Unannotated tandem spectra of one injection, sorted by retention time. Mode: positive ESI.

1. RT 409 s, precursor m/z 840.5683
m/z 104.108 / 18 | 485.262 / 31 | 486.263 / 7 | 544.335 / 100 | 545.338 / 28 | 546.343 / 6

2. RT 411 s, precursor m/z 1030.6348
m/z 104.105 / 5 | 184.070 / 7 | 308.302 / 3 | 311.204 / 2 | 330.166 / 2 | 438.284 / 3 | 485.259 / 3 | 486.224 / 2 | 502.329 / 3 | 504.373 / 2 | 510.359 / 4 | 518.297 / 2 | 522.299 / 6 | 522.353 / 100 | 523.351 / 28 | 524.316 / 3 | 544.337 / 39 | 545.336 / 10 | 568.348 / 2 | 1023.974 / 2

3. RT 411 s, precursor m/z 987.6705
m/z 104.107 / 10 | 184.071 / 13 | 480.342 / 3 | 485.260 / 3 | 504.335 / 3 | 522.353 / 100 | 523.357 / 33 | 524.358 / 4 | 544.334 / 12 | 545.336 / 5

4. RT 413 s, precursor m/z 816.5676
m/z 104.108 / 32 | 184.075 / 4 | 292.298 / 3 | 310.317 / 3 | 413.177 / 2 | 413.226 / 3 | 415.297 / 3 | 464.303 / 8 | 485.207 / 4 | 485.262 / 45 | 486.279 / 7 | 518.309 / 3 | 544.248 / 3 | 544.334 / 100 | 545.334 / 23 | 546.345 / 6

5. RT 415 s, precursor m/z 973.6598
m/z 104.106 / 12 | 184.073 / 10 | 310.308 / 2 | 311.309 / 3 | 358.165 / 2 | 464.311 / 32 | 465.321 / 10 | 492.354 / 2 | 506.349 / 6 | 508.263 / 3 | 508.374 / 21 | 509.377 / 7 | 510.354 / 100 | 511.357 / 19 | 512.359 / 6 | 513.378 / 3 | 522.359 / 5 | 532.333 / 4 | 544.335 / 9 | 545.345 / 3 | 570.343 / 4 | 571.358 / 4

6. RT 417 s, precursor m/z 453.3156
m/z 93.068 / 4 | 97.061 / 3 | 98.985 / 76 | 114.052 / 3 | 115.035 / 13 | 132.090 / 3 | 133.102 / 4 | 137.098 / 4 | 155.010 / 100 | 168.059 / 3 | 173.022 / 6 | 183.081 / 4 | 199.029 / 3 | 229.045 / 3 | 280.275 / 3 | 280.303 / 19 | 298.303 / 5 | 361.236 / 4 | 361.265 / 4 | 362.270 / 3 | 378.270 / 3 | 453.315 / 60

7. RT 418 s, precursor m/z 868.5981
m/z 104.110 / 29 | 109.050 / 6 | 146.989 / 6 | 148.003 / 6 | 173.117 / 6 | 182.085 / 6 | 221.153 / 6 | 238.136 / 6 | 286.153 / 6 | 313.274 / 6 | 343.220 / 8 | 369.177 / 7 | 374.137 / 5 | 453.318 / 10 | 464.314 / 11 | 493.320 / 5 | 511.286 / 19 | 512.264 / 8 | 513.268 / 6 | 539.306 / 6 | 570.346 / 100 | 571.354 / 37

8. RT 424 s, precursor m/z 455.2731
m/z 94.996 / 2 | 97.069 / 4 | 98.986 / 67 | 115.085 / 2 | 119.085 / 3 | 121.099 / 2 | 152.084 / 2 | 155.011 / 100 | 156.012 / 5 | 159.110 / 4 | 173.025 / 9 | 174.024 / 3 | 197.082 / 2 | 211.035 / 3 | 249.104 / 3 | 280.297 / 27 | 281.304 / 8 | 295.207 / 3 | 298.302 / 4 | 339.185 / 4 | 381.351 / 3 | 453.296 / 6

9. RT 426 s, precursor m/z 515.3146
m/z 104.093 / 6 | 121.100 / 6 | 123.117 / 15 | 124.117 / 9 | 137.053 / 6 | 155.010 / 6 | 155.083 / 8 | 155.149 / 6 | 165.095 / 6 | 176.040 / 9 | 176.993 / 18 | 203.019 / 8 | 251.022 / 10 | 255.230 / 16 | 256.228 / 6 | 272.255 / 6 | 312.286 / 18 | 424.226 / 6 | 457.249 / 9 | 512.413 / 6 | 513.313 / 7 | 515.317 / 100

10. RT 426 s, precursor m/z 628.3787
m/z 98.061 / 10 | 98.988 / 7 | 106.064 / 13 | 122.059 / 31 | 127.078 / 7 | 134.058 / 7 | 140.065 / 14 | 142.027 / 7 | 152.071 / 26 | 188.092 / 100 | 189.096 / 10 | 206.100 / 13 | 206.125 / 8 | 207.100 / 8 | 220.033 / 32 | 224.045 / 7 | 276.062 / 60 | 277.061 / 7 | 356.291 / 7 | 466.318 / 10 | 544.342 / 71 | 545.344 / 24

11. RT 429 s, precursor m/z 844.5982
m/z 101.068 / 2 | 104.091 / 2 | 106.069 / 3 | 146.961 / 2 | 146.983 / 11 | 148.012 / 3 | 282.103 / 2 | 316.017 / 2 | 341.305 / 7 | 387.896 / 2 | 428.176 / 2 | 442.215 / 2 | 487.214 / 2 | 487.281 / 37 | 488.274 / 8 | 526.307 / 5 | 546.351 / 100 | 546.443 / 2 | 547.298 / 2 | 547.352 / 34 | 548.360 / 4 | 807.992 / 2

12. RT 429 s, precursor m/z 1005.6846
m/z 184.072 / 100 | 185.072 / 5 | 313.277 / 4 | 341.299 / 4 | 464.303 / 5 | 465.329 / 3 | 482.325 / 18 | 483.327 / 6 | 487.300 / 3 | 504.310 / 4 | 515.324 / 4 | 516.339 / 6 | 522.352 / 5 | 524.300 / 7 | 524.367 / 99 | 525.376 / 20 | 526.285 / 20 | 526.375 / 7 | 527.297 / 3 | 529.252 / 3 | 546.360 / 12 | 558.168 / 3

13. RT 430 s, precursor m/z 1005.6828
m/z 123.080 / 3 | 184.073 / 89 | 185.076 / 4 | 310.322 / 4 | 339.289 / 4 | 341.296 / 6 | 342.304 / 5 | 366.131 / 3 | 407.311 / 3 | 465.231 / 6 | 482.324 / 20 | 483.330 / 3 | 504.304 / 8 | 522.355 / 4 | 524.371 / 100 | 525.373 / 30 | 526.287 / 45 | 526.375 / 6 | 527.283 / 8 | 529.231 / 3 | 546.352 / 10 | 547.360 / 5

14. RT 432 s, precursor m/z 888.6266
m/z 216.061 / 5 | 310.311 / 3 | 313.273 / 9 | 341.307 / 33 | 342.304 / 12 | 421.268 / 3 | 422.258 / 2 | 449.261 / 3 | 464.310 / 23 | 465.315 / 4 | 467.276 / 3 | 479.328 / 4 | 482.323 / 100 | 483.326 / 21 | 484.332 / 8 | 487.269 / 3

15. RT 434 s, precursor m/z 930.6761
m/z 104.108 / 11 | 184.072 / 9 | 487.274 / 3 | 506.351 / 3 | 524.370 / 100 | 525.371 / 28 | 526.374 / 4 | 546.351 / 14

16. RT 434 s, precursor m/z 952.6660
m/z 104.108 / 12 | 105.112 / 2 | 487.276 / 8 | 488.280 / 2 | 524.372 / 7 | 546.350 / 100 | 547.351 / 27 | 548.361 / 5

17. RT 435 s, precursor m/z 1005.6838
m/z 104.109 / 8 | 184.071 / 3 | 524.368 / 100 | 525.373 / 21 | 526.371 / 2 | 546.352 / 10 | 547.353 / 3

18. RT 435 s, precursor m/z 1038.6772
m/z 104.108 / 9 | 184.072 / 5 | 487.281 / 4 | 488.282 / 2 | 524.369 / 29 | 525.371 / 9 | 526.378 / 6 | 546.350 / 100 | 547.358 / 23 | 548.357 / 8

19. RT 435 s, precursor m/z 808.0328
m/z 104.106 / 11 | 184.072 / 10 | 261.161 / 2 | 285.007 / 2 | 360.286 / 2 | 429.309 / 2 | 430.294 / 4 | 431.259 / 2 | 487.270 / 7 | 489.276 / 3 | 524.370 / 7 | 525.374 / 3 | 526.367 / 2 | 546.351 / 100 | 547.353 / 28 | 548.319 / 2 | 548.356 / 5 | 793.525 / 2

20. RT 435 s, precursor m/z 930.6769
m/z 86.099 / 2 | 104.109 / 16 | 105.106 / 7 | 184.071 / 12 | 360.301 / 2 | 487.263 / 6 | 488.271 / 3 | 506.359 / 5 | 507.360 / 4 | 524.369 / 100 | 525.368 / 25 | 526.374 / 5 | 546.350 / 33 | 547.350 / 19 | 548.359 / 4 | 572.369 / 2 | 580.299 / 2

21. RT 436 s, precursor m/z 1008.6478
m/z 104.107 / 7 | 184.073 / 9 | 506.357 / 3 | 524.368 / 100 | 525.373 / 25 | 526.373 / 5 | 546.351 / 18 | 547.354 / 5

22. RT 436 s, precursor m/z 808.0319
m/z 104.109 / 22 | 184.073 / 8 | 351.092 / 3 | 362.198 / 3 | 379.328 / 4 | 399.318 / 3 | 426.303 / 3 | 427.214 / 3 | 433.312 / 3 | 487.275 / 4 | 489.285 / 3 | 524.367 / 9 | 538.362 / 7 | 546.351 / 100 | 547.355 / 43 | 548.343 / 7

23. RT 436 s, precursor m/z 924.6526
m/z 104.108 / 13 | 487.275 / 12 | 488.284 / 2 | 546.351 / 100 | 547.353 / 29 | 548.354 / 7 | 922.012 / 5

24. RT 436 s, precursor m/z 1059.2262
m/z 104.109 / 12 | 321.120 / 7 | 524.368 / 58 | 525.370 / 16 | 546.348 / 100 | 547.351 / 31 | 548.335 / 12 | 549.352 / 7 | 566.386 / 5 | 682.328 / 5 | 1047.710 / 10 | 1047.760 / 10 | 1048.770 / 7 | 1056.653 / 6

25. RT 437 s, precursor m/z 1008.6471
m/z 104.108 / 12 | 184.073 / 7 | 524.288 / 2 | 524.369 / 100 | 525.371 / 35 | 526.377 / 4 | 546.352 / 25 | 547.357 / 8

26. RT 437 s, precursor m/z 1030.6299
m/z 104.110 / 15 | 184.071 / 8 | 277.230 / 2 | 308.228 / 2 | 339.281 / 3 | 425.219 / 2 | 461.295 / 2 | 487.300 / 6 | 488.281 / 4 | 507.241 / 2 | 524.368 / 41 | 525.383 / 6 | 526.372 / 3 | 546.270 / 2 | 546.352 / 100 | 547.354 / 24 | 548.356 / 11 | 558.412 / 2 | 582.330 / 2 | 684.386 / 2 | 1027.441 / 2

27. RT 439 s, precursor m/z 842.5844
m/z 86.097 / 3 | 104.108 / 22 | 487.279 / 29 | 488.278 / 4 | 546.352 / 100 | 547.354 / 26 | 548.364 / 3

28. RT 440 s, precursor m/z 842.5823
m/z 104.105 / 24 | 111.116 / 2 | 116.069 / 3 | 135.114 / 2 | 184.076 / 3 | 249.067 / 2 | 387.236 / 2 | 457.226 / 2 | 466.325 / 6 | 487.196 / 2 | 487.277 / 39 | 488.273 / 4 | 488.307 / 3 | 524.386 / 2 | 529.250 / 2 | 546.351 / 100 | 547.354 / 25 | 548.361 / 6

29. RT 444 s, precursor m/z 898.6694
m/z 169.023 / 2 | 198.053 / 3 | 294.312 / 8 | 295.313 / 3 | 312.322 / 14 | 423.280 / 2 | 424.287 / 3 | 448.312 / 8 | 449.320 / 3 | 450.326 / 4 | 455.277 / 2 | 455.330 / 22 | 456.330 / 4 | 466.329 / 100 | 467.330 / 25 | 468.325 / 7 | 469.327 / 3 | 482.293 / 2

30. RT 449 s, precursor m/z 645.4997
m/z 123.041 / 3 | 169.105 / 2 | 303.178 / 2 | 343.169 / 3 | 343.223 / 5 | 345.235 / 100 | 346.269 / 80 | 347.275 / 21 | 348.271 / 4 | 387.248 / 2 | 608.446 / 2 | 609.459 / 2

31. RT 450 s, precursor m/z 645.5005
m/z 119.082 / 5 | 127.041 / 5 | 140.068 / 6 | 181.091 / 4 | 197.080 / 4 | 202.181 / 4 | 218.072 / 4 | 241.082 / 4 | 277.180 / 4 | 279.223 / 5 | 344.224 / 5 | 345.236 / 100 | 346.236 / 37 | 346.269 / 95 | 347.272 / 21 | 348.282 / 4 | 358.294 / 4 | 370.166 / 4 | 429.364 / 4 | 463.153 / 4 | 564.219 / 4 | 607.434 / 7

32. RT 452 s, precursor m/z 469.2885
m/z 97.103 / 3 | 98.985 / 78 | 110.106 / 2 | 113.001 / 3 | 116.997 / 3 | 155.010 / 100 | 169.024 / 6 | 173.025 / 2 | 210.998 / 2 | 294.314 / 15 | 295.315 / 4

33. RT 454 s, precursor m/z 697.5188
m/z 83.075 / 2 | 123.042 / 2 | 198.973 / 2 | 217.043 / 2 | 234.997 / 2 | 245.117 / 2 | 275.125 / 1 | 277.140 / 2 | 295.070 / 2 | 311.144 / 3 | 315.087 / 2 | 324.152 / 2 | 386.887 / 2 | 400.224 / 2 | 432.324 / 2 | 478.324 / 2 | 513.329 / 2 | 560.351 / 2 | 585.336 / 2 | 586.340 / 3 | 695.355 / 4 | 697.520 / 100

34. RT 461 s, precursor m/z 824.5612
m/z 88.042 / 7 | 105.079 / 5 | 106.049 / 12 | 115.084 / 4 | 125.074 / 6 | 155.004 / 10 | 204.155 / 5 | 260.048 / 11 | 340.232 / 5 | 341.300 / 100 | 342.285 / 7 | 343.309 / 8 | 354.287 / 9 | 421.271 / 31 | 457.321 / 10 | 491.275 / 5 | 499.295 / 5 | 508.296 / 10 | 509.301 / 10 | 525.346 / 17 | 526.311 / 23 | 527.318 / 6

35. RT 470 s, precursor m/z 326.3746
m/z 184.204 / 11 | 186.220 / 91 | 187.224 / 9 | 326.375 / 100

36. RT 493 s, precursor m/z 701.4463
m/z 177.108 / 2 | 184.073 / 100 | 185.076 / 5 | 373.208 / 76 | 374.212 / 19

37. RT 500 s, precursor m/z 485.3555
m/z 98.985 / 7 | 107.080 / 3 | 109.068 / 4 | 140.069 / 4 | 148.997 / 5 | 155.006 / 7 | 159.085 / 4 | 176.996 / 5 | 183.043 / 6 | 196.091 / 4 | 217.124 / 5 | 309.159 / 3 | 321.273 / 28 | 322.275 / 6 | 325.196 / 3 | 339.256 / 4 | 349.207 / 5 | 351.168 / 4 | 406.227 / 5 | 467.052 / 3 | 483.384 / 6 | 485.356 / 100

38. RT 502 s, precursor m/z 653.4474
m/z 132.984 / 3 | 153.095 / 2 | 161.132 / 3 | 189.115 / 4 | 203.096 / 3 | 224.023 / 3 | 257.083 / 2 | 291.086 / 3 | 307.092 / 4 | 307.156 / 2 | 321.210 / 2 | 325.212 / 12 | 326.213 / 3 | 327.131 / 3 | 337.163 / 3 | 349.209 / 100 | 350.212 / 33 | 371.267 / 3 | 373.209 / 5 | 375.204 / 3 | 518.262 / 3 | 650.453 / 5

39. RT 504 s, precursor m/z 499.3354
m/z 98.986 / 3 | 119.087 / 3 | 139.068 / 3 | 153.047 / 3 | 155.012 / 11 | 182.043 / 3 | 184.073 / 3 | 191.173 / 3 | 197.077 / 3 | 203.068 / 3 | 210.130 / 3 | 221.108 / 3 | 227.192 / 3 | 231.101 / 3 | 256.132 / 3 | 258.120 / 3 | 321.279 / 4 | 337.210 / 5 | 481.287 / 3 | 481.336 / 4 | 497.344 / 3 | 499.337 / 100

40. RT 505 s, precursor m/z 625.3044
m/z 145.087 / 2 | 263.082 / 2 | 269.014 / 100 | 270.020 / 7 | 283.014 / 3 | 287.025 / 7 | 310.041 / 2 | 325.210 / 49 | 326.216 / 6 | 343.216 / 5 | 349.210 / 27 | 463.217 / 56 | 464.221 / 11 | 477.978 / 4 | 540.001 / 3 | 541.018 / 2 | 559.018 / 4 | 567.343 / 3 | 622.026 / 20 | 623.021 / 7 | 623.299 / 3 | 625.304 / 47

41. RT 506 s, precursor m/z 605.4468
m/z 247.031 / 4 | 265.042 / 14 | 325.209 / 100 | 326.212 / 16 | 339.291 / 3 | 340.293 / 2 | 459.243 / 8 | 460.251 / 4 | 603.330 / 3

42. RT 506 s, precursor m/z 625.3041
m/z 107.083 / 6 | 140.067 / 6 | 159.080 / 5 | 197.077 / 7 | 211.093 / 5 | 257.210 / 5 | 269.014 / 100 | 269.933 / 6 | 270.020 / 8 | 271.009 / 6 | 325.210 / 55 | 337.173 / 6 | 349.209 / 10 | 463.217 / 68 | 464.215 / 10 | 465.222 / 5 | 540.007 / 12 | 621.952 / 6 | 622.029 / 47 | 623.035 / 38 | 623.364 / 11 | 625.305 / 25

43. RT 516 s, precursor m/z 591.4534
m/z 51.019 / 5 | 104.106 / 12 | 121.099 / 6 | 123.086 / 8 | 123.120 / 5 | 140.121 / 6 | 155.070 / 5 | 159.099 / 8 | 166.092 / 5 | 184.076 / 6 | 189.050 / 5 | 205.133 / 5 | 233.019 / 6 | 241.012 / 5 | 269.077 / 5 | 293.203 / 17 | 321.243 / 20 | 335.232 / 6 | 350.245 / 6 | 453.232 / 10 | 589.388 / 6 | 591.458 / 100

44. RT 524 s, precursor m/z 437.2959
m/z 94.070 / 6 | 95.083 / 7 | 97.103 / 6 | 111.081 / 7 | 113.002 / 100 | 121.057 / 7 | 137.064 / 8 | 137.126 / 6 | 138.060 / 11 | 139.107 / 8 | 145.137 / 6 | 151.016 / 6 | 155.102 / 6 | 169.027 / 27 | 170.036 / 9 | 177.095 / 7 | 183.038 / 8 | 225.031 / 6 | 267.117 / 6 | 313.274 / 6 | 351.158 / 6 | 377.141 / 6

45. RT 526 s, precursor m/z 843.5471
m/z 81.067 / 2 | 97.105 / 3 | 109.103 / 5 | 113.000 / 23 | 121.102 / 4 | 137.059 / 3 | 141.163 / 3 | 169.027 / 100 | 171.031 / 3 | 177.112 / 3 | 184.070 / 8 | 187.036 / 14 | 188.040 / 2 | 191.125 / 4 | 205.139 / 3 | 221.223 / 3 | 341.311 / 3 | 409.272 / 5 | 431.257 / 6 | 433.261 / 4 | 437.196 / 2 | 453.231 / 3

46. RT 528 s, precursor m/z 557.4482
m/z 123.115 / 10 | 126.104 / 6 | 137.059 / 7 | 145.084 / 33 | 155.016 / 7 | 162.132 / 7 | 178.054 / 6 | 179.072 / 12 | 181.086 / 7 | 207.215 / 6 | 218.901 / 7 | 219.090 / 6 | 281.136 / 8 | 283.110 / 10 | 285.010 / 8 | 299.055 / 7 | 301.208 / 100 | 302.214 / 17 | 321.058 / 6 | 351.220 / 8 | 491.223 / 7 | 542.355 / 6

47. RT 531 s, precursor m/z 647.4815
m/z 133.084 / 2 | 333.239 / 15 | 334.242 / 4 | 337.232 / 100 | 338.235 / 18 | 339.236 / 2 | 353.222 / 2 | 367.239 / 2 | 645.465 / 5 | 647.481 / 19

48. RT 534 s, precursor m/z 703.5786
m/z 184.073 / 31 | 363.284 / 100 | 364.289 / 19 | 365.300 / 17 | 366.302 / 3

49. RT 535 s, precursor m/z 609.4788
m/z 99.046 / 2 | 104.108 / 4 | 133.023 / 2 | 147.118 / 2 | 159.101 / 3 | 175.151 / 2 | 184.076 / 4 | 199.100 / 3 | 209.113 / 3 | 221.112 / 2 | 269.014 / 12 | 283.272 / 3 | 295.144 / 2 | 325.158 / 3 | 327.224 / 100 | 328.229 / 26 | 329.227 / 4 | 447.231 / 6 | 449.239 / 3 | 507.358 / 3 | 575.363 / 3 | 606.477 / 3

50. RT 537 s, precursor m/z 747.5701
m/z 87.047 / 7 | 102.100 / 7 | 133.086 / 24 | 146.983 / 14 | 150.075 / 7 | 150.141 / 6 | 169.023 / 10 | 177.117 / 6 | 184.073 / 100 | 185.081 / 10 | 235.140 / 7 | 285.140 / 7 | 327.228 / 10 | 389.290 / 11 | 407.269 / 9 | 409.266 / 12 | 425.281 / 64 | 426.287 / 16 | 427.294 / 11 | 481.308 / 37 | 482.308 / 12 | 605.533 / 10

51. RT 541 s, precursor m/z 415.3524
m/z 105.070 / 5 | 111.050 / 4 | 119.084 / 5 | 123.081 / 9 | 135.084 / 4 | 139.080 / 4 | 145.099 / 6 | 147.083 / 3 | 151.076 / 100 | 152.079 / 16 | 161.065 / 3 | 163.074 / 3 | 165.090 / 4 | 166.091 / 3 | 173.096 / 5 | 176.093 / 4 | 177.093 / 19 | 191.105 / 29 | 192.110 / 10 | 205.124 / 8

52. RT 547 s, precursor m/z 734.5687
m/z 115.072 / 4 | 133.086 / 11 | 145.091 / 4 | 147.104 / 7 | 161.118 / 3 | 177.084 / 3 | 177.115 / 11 | 184.072 / 100 | 185.078 / 7 | 186.085 / 3 | 189.146 / 4 | 191.132 / 8 | 204.922 / 4 | 223.153 / 4 | 249.151 / 4 | 257.140 / 4 | 355.263 / 4 | 389.208 / 3 | 453.242 / 4 | 491.295 / 3 | 592.240 / 4 | 609.335 / 3

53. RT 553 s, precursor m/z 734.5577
m/z 87.043 / 7 | 103.075 / 9 | 109.069 / 5 | 116.077 / 5 | 129.087 / 6 | 133.089 / 18 | 143.112 / 6 | 147.095 / 10 | 159.142 / 5 | 160.137 / 9 | 175.100 / 5 | 177.114 / 8 | 184.073 / 100 | 191.129 / 7 | 213.102 / 7 | 229.136 / 6 | 341.158 / 5 | 479.245 / 5 | 508.316 / 5 | 542.469 / 5 | 665.445 / 5 | 683.362 / 6

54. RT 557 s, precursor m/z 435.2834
m/z 81.073 / 11 | 93.071 / 9 | 94.992 / 5 | 100.107 / 5 | 113.001 / 100 | 115.005 / 5 | 135.118 / 5 | 139.014 / 5 | 151.021 / 5 | 155.018 / 5 | 169.025 / 71 | 170.023 / 7 | 184.892 / 9 | 203.182 / 5 | 239.096 / 5 | 249.109 / 5

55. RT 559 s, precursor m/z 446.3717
m/z 109.103 / 5 | 111.079 / 6 | 127.020 / 4 | 137.095 / 6 | 140.069 / 5 | 141.087 / 5 | 152.081 / 5 | 164.080 / 34 | 165.091 / 100 | 166.100 / 6 | 178.095 / 5 | 179.105 / 11 | 188.044 / 9 | 189.049 / 8 | 205.119 / 15 | 206.125 / 12 | 215.140 / 4 | 358.988 / 4 | 386.318 / 5 | 428.359 / 39 | 429.362 / 9 | 430.376 / 6

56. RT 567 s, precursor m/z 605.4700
m/z 133.096 / 4 | 161.024 / 5 | 169.083 / 5 | 183.116 / 7 | 185.077 / 5 | 196.107 / 5 | 223.126 / 5 | 247.036 / 7 | 265.041 / 10 | 269.015 / 5 | 274.151 / 4 | 307.224 / 39 | 308.224 / 17 | 309.116 / 8 | 309.224 / 7 | 321.124 / 8 | 321.236 / 26 | 322.241 / 8 | 447.222 / 16 | 479.252 / 9 | 603.349 / 5 | 605.473 / 100

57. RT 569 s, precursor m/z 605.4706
m/z 123.038 / 2 | 123.119 / 2 | 135.003 / 2 | 139.110 / 2 | 159.081 / 2 | 178.998 / 2 | 189.161 / 1 | 200.959 / 1 | 217.191 / 3 | 269.014 / 3 | 292.159 / 2 | 303.976 / 1 | 307.221 / 46 | 308.221 / 8 | 309.231 / 3 | 321.238 / 24 | 322.241 / 6 | 447.219 / 5 | 459.242 / 3 | 479.261 / 2 | 603.436 / 2 | 605.471 / 100

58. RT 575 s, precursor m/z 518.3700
m/z 109.130 / 4 | 135.004 / 10 | 143.085 / 4 | 176.065 / 6 | 200.955 / 4 | 229.090 / 5 | 247.019 / 5 | 249.066 / 6 | 257.223 / 3 | 295.201 / 4 | 305.129 / 38 | 361.192 / 100 | 362.194 / 26 | 363.191 / 5 | 417.212 / 5 | 417.253 / 20 | 418.261 / 7 | 421.209 / 4 | 459.338 / 4 | 473.315 / 24 | 474.321 / 5 | 515.397 / 4

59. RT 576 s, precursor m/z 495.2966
m/z 87.048 / 4 | 111.079 / 3 | 123.115 / 4 | 124.939 / 7 | 135.011 / 3 | 151.075 / 3 | 155.014 / 4 | 169.026 / 3 | 170.984 / 5 | 184.073 / 3 | 184.900 / 2 | 189.050 / 3 | 193.084 / 3 | 205.188 / 3 | 239.004 / 3 | 255.115 / 3 | 272.995 / 3 | 326.811 / 3 | 439.234 / 3 | 447.216 / 4 | 448.226 / 2 | 495.296 / 100

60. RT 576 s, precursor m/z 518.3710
m/z 115.076 / 2 | 135.004 / 4 | 149.025 / 3 | 173.039 / 3 | 177.042 / 2 | 249.066 / 10 | 305.127 / 23 | 306.134 / 5 | 361.190 / 100 | 362.193 / 19 | 363.200 / 2 | 417.251 / 43 | 418.258 / 9 | 473.319 / 9 | 474.313 / 2

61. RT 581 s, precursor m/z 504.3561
m/z 99.045 / 3 | 132.990 / 4 | 135.001 / 4 | 158.966 / 3 | 162.058 / 3 | 175.028 / 4 | 181.088 / 3 | 235.051 / 37 | 236.053 / 4 | 241.151 / 3 | 244.220 / 3 | 291.112 / 73 | 292.115 / 14 | 293.116 / 3 | 319.107 / 3 | 347.115 / 3 | 347.174 / 100 | 348.179 / 15 | 375.170 / 4 | 376.165 / 3 | 403.191 / 4 | 403.235 / 11

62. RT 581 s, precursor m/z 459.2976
m/z 111.045 / 3 | 135.113 / 2 | 147.115 / 7 | 151.105 / 3 | 153.092 / 2 | 161.057 / 2 | 195.108 / 3 | 213.058 / 2 | 235.051 / 100 | 236.056 / 13 | 237.052 / 3 | 262.942 / 2 | 283.259 / 2 | 291.112 / 68 | 292.114 / 13 | 293.125 / 3 | 347.175 / 54 | 348.180 / 14 | 349.181 / 2 | 403.233 / 3 | 457.261 / 5

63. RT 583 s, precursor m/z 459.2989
m/z 105.072 / 5 | 123.039 / 3 | 125.100 / 4 | 147.115 / 6 | 153.053 / 3 | 163.071 / 3 | 175.153 / 2 | 181.086 / 3 | 197.084 / 3 | 211.129 / 3 | 219.097 / 3 | 235.051 / 100 | 236.055 / 9 | 253.067 / 5 | 261.154 / 2 | 291.113 / 60 | 292.115 / 16 | 294.129 / 3 | 299.178 / 3 | 309.118 / 3 | 347.174 / 40 | 348.178 / 10

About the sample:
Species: Mus musculus
MS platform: maXis 4G
Material: caecum
Extract: methanol-water (7:3)
Treatment: vehicle
Dataset: Bile acids gavage experiment
Keywords: bile acids, mice
